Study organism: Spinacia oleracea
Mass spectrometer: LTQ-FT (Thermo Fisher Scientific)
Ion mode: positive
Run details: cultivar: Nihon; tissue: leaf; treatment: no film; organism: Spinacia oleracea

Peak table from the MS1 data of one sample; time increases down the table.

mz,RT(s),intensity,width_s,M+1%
1089.514,1637,2.0e4,9,75
425.257,1637,1.1e4,23,-
691.022,1637,9.7e3,9,-
1003.587,1637,7.8e3,7,158
381.036,1639,1.2e4,34,-
378.030,1639,8.4e3,41,-
469.354,1641,1.4e4,25,-
1123.682,1642,2.8e4,24,56
614.273,1642,1.9e4,16,-
1139.656,1642,1.3e4,24,-
1120.733,1642,1.2e4,29,40
551.141,1642,1.1e4,7,-
539.600,1642,8.2e3,87,-
1088.248,1644,1.3e4,14,-
1108.858,1644,9.2e3,7,-
359.734,1644,8.0e3,26,-
1087.239,1644,7.9e3,7,-
932.069,1644,7.7e3,12,-
266.233,1644,7.6e3,34,-
507.114,1646,2.8e4,7,-
1087.746,1646,2.8e4,18,-
1252.599,1646,2.4e4,9,42
1103.530,1646,2.2e4,9,57
825.428,1646,1.8e4,9,36
1253.577,1646,1.4e4,7,-
957.472,1646,1.4e4,7,63
680.374,1646,1.3e4,7,-
612.210,1646,9.3e3,34,37
932.064,1646,9.1e3,11,-
551.854,1646,8.6e3,28,-
249.206,1646,8.0e3,22,-
932.209,1648,2.6e4,14,70
1088.412,1648,1.3e4,12,-
350.117,1650,2.4e4,12,-
933.071,1650,2.3e4,13,-
825.392,1650,1.7e4,12,42
308.001,1650,1.1e4,26,-
789.778,1651,2.2e4,28,-
425.272,1651,1.6e4,21,-
460.710,1651,1.5e4,22,-
